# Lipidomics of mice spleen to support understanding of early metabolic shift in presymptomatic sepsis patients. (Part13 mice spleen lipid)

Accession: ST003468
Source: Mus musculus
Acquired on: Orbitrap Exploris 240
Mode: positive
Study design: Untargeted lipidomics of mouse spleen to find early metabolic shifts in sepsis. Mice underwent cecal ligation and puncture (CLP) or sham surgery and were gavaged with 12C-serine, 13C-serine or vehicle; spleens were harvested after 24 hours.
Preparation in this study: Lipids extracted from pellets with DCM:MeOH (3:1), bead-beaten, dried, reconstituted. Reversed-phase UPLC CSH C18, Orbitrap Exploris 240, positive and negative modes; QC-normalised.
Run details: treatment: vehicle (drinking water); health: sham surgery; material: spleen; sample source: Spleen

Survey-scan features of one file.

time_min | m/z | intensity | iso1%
7.64 | 669.155 | 2.5e6 | 65
7.65 | 776.232 | 2.2e7 | 71
7.70 | 804.264 | 7.4e6 | 67
7.83 | 700.234 | 2.8e7 | 66
7.84 | 788.544 | 5.0e6 | 47
7.88 | 784.585 | 7.9e7 | 49
7.88 | 740.522 | 2.4e7 | 46
7.88 | 834.601 | 1.6e7 | 54
7.88 | 806.567 | 4.1e6 | 49
7.95 | 720.554 | 1.1e7 | 44
8.03 | 792.591 | 6.0e6 | 52
8.04 | 202.078 | 7.4e6 | 12
8.05 | 924.270 | 4.9e8 | 88
8.05 | 980.333 | 1.7e7 | 96
8.05 | 966.317 | 6.9e6 | 82
8.05 | 945.199 | 4.2e6 | 86
8.06 | 850.251 | 6.8e6 | 76
8.06 | 925.149 | 3.2e6 | 90
8.06 | 925.173 | 2.8e6 | 92
8.08 | 952.301 | 3.9e7 | 84
8.08 | 853.249 | 2.9e6 | -
8.08 | 743.174 | 2.5e6 | -
8.12 | 766.538 | 1.6e7 | 48
8.16 | 880.262 | 9.2e6 | 75
8.17 | 775.595 | 2.4e6 | 44
8.18 | 753.613 | 6.8e7 | 45
8.18 | 852.230 | 1.5e7 | 77
8.18 | 908.293 | 7.2e6 | 84
8.18 | 752.607 | 4.4e6 | -
8.18 | 857.185 | 2.7e6 | 80
8.19 | 894.278 | 3.7e6 | 79
8.21 | 818.606 | 8.0e6 | 54
8.22 | 810.600 | 1.1e7 | 47
8.22 | 716.523 | 6.7e6 | 45
8.23 | 746.570 | 4.0e6 | 48
8.25 | 784.585 | 3.0e7 | 47
8.25 | 766.575 | 1.1e7 | 48
8.29 | 776.232 | 3.1e6 | 73
8.30 | 748.528 | 3.1e7 | 44
8.46 | 796.585 | 3.2e6 | 49
8.48 | 742.538 | 3.5e6 | 46
8.51 | 718.575 | 2.5e6 | 43
8.54 | 774.543 | 5.1e6 | 51
8.68 | 768.590 | 2.2e7 | 48
8.86 | 794.606 | 3.7e7 | 51
8.97 | 886.632 | 3.3e6 | 53
8.97 | 746.509 | 2.8e6 | 43
8.99 | 724.528 | 4.8e7 | 45
9.00 | 810.601 | 2.6e7 | 51
9.06 | 731.606 | 1.5e7 | 44
9.08 | 744.590 | 1.2e7 | 49
9.09 | 834.600 | 2.6e7 | 50
9.14 | 750.543 | 2.2e7 | 47
9.15 | 202.078 | 4.6e6 | 15
9.16 | 756.551 | 3.0e7 | 47
9.16 | 772.525 | 7.2e6 | 50
9.16 | 1468.132 | 5.7e6 | 109
9.17 | 734.569 | 6.2e8 | 44
9.18 | 837.618 | 2.6e6 | -
9.19 | 820.621 | 2.6e6 | 57
9.22 | 840.575 | 6.3e6 | 50
9.23 | 770.605 | 7.8e6 | 51
9.45 | 782.567 | 1.0e7 | 46
9.46 | 760.585 | 2.1e8 | 47
9.52 | 846.311 | 3.3e6 | 78
9.53 | 818.279 | 5.9e7 | 77
9.55 | 926.251 | 2.7e6 | 91
9.57 | 610.184 | 1.4e7 | 56
9.59 | 752.559 | 2.9e6 | 47
9.69 | 520.509 | 5.8e6 | 38
9.69 | 560.501 | 5.7e6 | 38
9.69 | 611.608 | 2.4e6 | 44
9.70 | 538.519 | 9.1e6 | 37
9.70 | 768.554 | 4.1e6 | 54
9.73 | 790.560 | 4.5e6 | 49
9.77 | 810.600 | 2.0e8 | 50
9.77 | 792.554 | 2.6e7 | 50
9.77 | 832.582 | 1.0e7 | 49
9.77 | 848.556 | 2.6e6 | 55
9.81 | 786.601 | 4.3e7 | 49
9.85 | 894.187 | 2.5e7 | 87
9.85 | 834.220 | 6.8e6 | 77
9.86 | 836.616 | 1.2e7 | 55
9.86 | 923.219 | 5.2e6 | -
9.87 | 936.233 | 2.8e6 | 85
9.89 | 922.218 | 6.1e6 | -
9.89 | 924.217 | 4.5e6 | 59
10.17 | 984.237 | 5.5e6 | 92
10.18 | 786.601 | 7.6e7 | 49
10.19 | 808.583 | 2.6e6 | 52
10.21 | 718.538 | 3.2e6 | 44
10.23 | 812.616 | 5.5e6 | 52
10.30 | 1044.204 | 4.5e6 | 98
10.43 | 774.253 | 1.7e7 | 76
10.45 | 862.251 | 9.8e6 | 75
10.47 | 1029.319 | 7.7e6 | 57
10.48 | 834.220 | 5.3e7 | 79
10.48 | 1054.351 | 1.0e7 | -
10.48 | 817.193 | 4.5e6 | 78
10.48 | 718.574 | 4.0e6 | 49
